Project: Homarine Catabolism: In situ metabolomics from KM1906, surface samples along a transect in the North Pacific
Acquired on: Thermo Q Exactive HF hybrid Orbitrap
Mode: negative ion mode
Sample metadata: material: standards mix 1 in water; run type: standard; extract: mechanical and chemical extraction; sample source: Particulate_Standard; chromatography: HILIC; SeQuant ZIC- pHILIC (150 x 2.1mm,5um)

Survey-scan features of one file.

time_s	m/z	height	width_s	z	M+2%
685	227.054	1.1e5	11	-	-
685	147.048	1.1e5	16	-	-
685	339.904	6.4e4	11	-	-
686	328.046	1.0e5	25	-	-
686	71.013	9.5e4	19	-	-
686	94.931	8.6e4	6	-	-
687	211.911	3.1e5	7	-	-
687	212.235	2.4e5	5	-	-
687	200.056	8.9e4	26	-	-
687	95.024	8.1e4	42	-	-
687	94.963	7.8e4	16	-	-
687	173.045	7.0e4	34	-	-
688	227.057	1.5e5	7	-	-
689	82.040	1.0e5	19	-	-
689	138.066	7.7e4	14	-	-
689	114.019	7.3e4	18	-	-
689	146.024	6.1e4	11	-	-
691	130.040	1.2e5	22	-	-
691	246.090	8.9e4	32	-	-
691	273.883	7.9e4	28	-	-
692	186.025	1.5e5	21	-	-
692	129.055	7.6e4	33	-	-
692	143.071	5.4e4	7	-	-
693	124.051	8.4e4	7	-	-
694	91.029	2.7e5	5	-	-
694	227.052	1.1e5	8	-	-
694	293.891	7.6e4	19	-	-
695	134.035	1.5e5	28	-	-
695	118.040	1.4e5	8	-	-
695	150.066	1.1e5	11	-	-
695	187.097	9.1e4	18	-	-
695	147.067	7.7e4	6	-	-
695	363.079	2.3e5	15	-	-
695	150.959	5.5e4	7	-	-
697	377.086	1.6e5	9	-	-
697	404.105	1.5e5	13	-	-
697	63.961	6.5e4	57	-	-
697	112.998	6.3e4	31	-	-
697	283.630	5.7e4	53	-	-
697	82.029	1.8e5	4	-	-
697	363.091	1.2e5	14	-	-
697	269.044	9.3e4	30	-	-
697	95.028	7.0e4	7	-	-
698	212.132	1.1e5	21	-	-
698	268.052	8.8e4	36	-	-
698	364.081	6.6e4	7	-	-
699	135.970	9.2e4	106	-	-
699	212.241	7.9e4	8	-	-
701	206.009	2.2e5	11	-	-
701	212.235	1.9e5	10	-	-
701	87.008	7.6e4	17	-	-
701	94.931	6.3e4	7	-	-
702	136.936	7.8e4	38	-	-
703	78.966	2.0e5	82	-	-
703	188.982	1.0e5	15	-	-
703	91.980	8.0e4	7	-	-
703	175.043	6.1e4	5	-	-
704	145.051	3.0e5	5	-	-
704	136.051	1.8e5	13	-	-
704	92.024	1.8e5	25	-	-
704	131.035	1.8e5	13	-	-
704	68.013	1.8e5	28	-	-
704	163.062	1.6e5	19	-	-
704	120.056	1.6e5	5	-	-
704	86.024	1.4e5	25	-	-
704	65.013	1.3e5	41	-	-
704	65.997	1.1e5	25	-	-
704	81.045	1.1e5	31	-	-
704	175.061	1.0e5	23	-	-
704	114.019	8.7e4	5	-	-
705	212.938	8.3e4	53	-	-
705	307.028	7.7e4	21	-	-
705	146.024	5.2e4	8	-	-
706	148.051	1.2e5	18	-	-
706	130.040	1.1e5	13	-	-
706	157.051	9.7e4	22	-	-
706	215.082	7.4e4	6	-	-
706	227.202	4.9e4	7	-	-
706	212.017	1.1e5	48	-	-
706	264.000	7.2e4	7	-	-
707	79.956	7.6e4	18	-	-
707	61.027	6.9e4	10	-	-
708	105.045	1.6e5	11	-	-
708	121.051	1.6e5	20	-	-
708	150.066	1.3e5	16	-	-
708	107.043	1.2e5	16	-	-
708	147.067	1.0e5	9	-	-
708	270.066	8.8e4	25	-	-
709	98.024	2.2e5	14	-	-
709	214.021	8.4e4	15	-	-
709	114.933	6.1e4	7	-	-
710	175.091	7.5e4	14	-	-
710	135.035	7.0e4	11	-	-
712	74.024	1.7e5	24	-	-
712	337.906	1.2e5	51	-	-
712	227.049	1.1e5	29	-	-
712	158.016	7.2e4	14	-	-
713	118.040	1.6e5	4	-	-
713	96.008	9.2e4	36	-	-
713	163.062	8.6e4	6	-	-
713	293.177	5.2e4	14	-	-
714	143.070	5.7e4	15	-	-
714	196.903	5.7e4	19	-	-
716	135.960	1.1e5	50	-	-
716	221.999	5.7e4	8	-	-
716	211.912	3.1e5	12	-	-
716	88.039	9.8e4	22	-	-
716	172.010	9.0e4	20	-	-
716	94.931	8.2e4	9	-	-
716	129.055	7.7e4	17	-	-
716	286.912	7.2e4	5	-	-
716	187.097	6.2e4	19	-	-
716	219.175	6.1e4	10	-	-
716	196.022	4.8e4	14	-	-
716	135.982	3.8e4	7	-	-
717	86.516	8.2e4	20	-	-
717	72.992	6.2e4	10	-	-
718	100.984	1.9e5	44	-	-
718	196.010	8.3e4	17	-	-
718	142.962	5.6e4	11	-	-
718	137.940	5.3e4	12	-	-
719	61.001	2.1e5	30	-	-
720	105.045	6.6e4	5	-	-
720	61.036	6.4e4	24	-	-
721	114.934	5.3e4	24	-	-
722	473.282	7.1e4	11	-	-
723	272.108	8.5e4	13	-	-
723	185.010	4.2e4	9	-	-
725	244.059	2.7e5	30	-	-
725	227.045	1.1e5	16	-	-
725	206.163	6.5e4	22	-	-
725	146.024	5.2e4	6	-	-
725	95.984	4.3e4	6	-	-
726	341.109	7.6e4	6	-	-
729	61.017	3.1e5	15	-	-
729	211.912	2.6e5	8	-	-
730	212.235	2.0e5	9	-	-
730	94.931	8.2e4	7	-	-
730	118.022	7.6e4	17	-	-
730	95.028	5.2e4	5	-	-
731	182.058	2.6e5	25	-	-
732	227.047	5.8e4	6	-	-
732	72.008	5.0e4	15	-	-
733	212.240	1.3e5	12	-	-
733	87.008	7.5e4	15	-	-
734	123.901	7.8e4	45	-	-
734	94.963	7.3e4	9	-	-
734	99.008	6.7e4	26	-	-
734	209.024	6.2e4	10	-	-
734	206.163	4.7e4	5	-	-
735	145.051	2.3e5	4	-	-
735	65.013	2.3e5	5	-	-
735	68.013	1.7e5	5	-	-
735	92.024	1.6e5	5	-	-
735	148.051	1.5e5	6	-	-
735	105.045	1.4e5	5	-	-
735	134.035	1.2e5	5	-	-
735	123.055	1.2e5	12	-	-
735	130.040	1.1e5	6	-	-
735	124.051	1.1e5	9	-	-
735	147.067	1.0e5	5	-	-
735	150.066	9.9e4	9	-	-
735	122.035	9.0e4	4	-	-
735	157.051	8.8e4	14	-	-
735	159.067	8.7e4	5	-	-
735	65.997	8.6e4	9	-	-
735	138.066	8.5e4	13	-	-
736	163.062	1.8e5	4	-	-
736	82.029	1.6e5	5	-	-
736	131.035	1.4e5	7	-	-
736	171.067	1.2e5	9	-	-
736	82.040	9.6e4	10	-	-
736	110.035	8.2e4	5	-	-
736	397.130	7.4e4	17	-	-
736	190.918	6.0e4	16	-	-
736	100.039	4.6e4	11	-	-
737	227.202	6.8e4	12	-	-
738	142.962	5.3e4	9	-	-
739	207.953	6.9e4	20	-	-
740	227.043	1.1e5	16	-	-
740	344.976	8.2e4	9	-	-
740	212.937	7.0e4	6	-	-
740	272.925	5.5e4	16	-	-
742	212.018	1.3e5	43	-	-
742	147.029	1.2e5	27	-	-
742	184.994	1.1e5	17	-	-
742	192.951	9.0e4	123	-	-
743	121.051	1.4e5	7	-	-
743	94.963	7.7e4	15	-	-
743	214.934	6.3e4	9	-	-
743	187.097	6.3e4	7	-	-
744	112.998	7.1e4	38	-	-
744	61.027	6.4e4	19	-	-
744	72.008	4.9e4	7	-	-
745	96.008	9.7e4	19	-	-
745	159.067	6.4e4	8	-	-
746	130.040	8.8e4	5	-	-
746	283.630	6.3e4	16	-	-
746	72.992	5.3e4	9	-	-
747	63.961	6.3e4	33	-	-
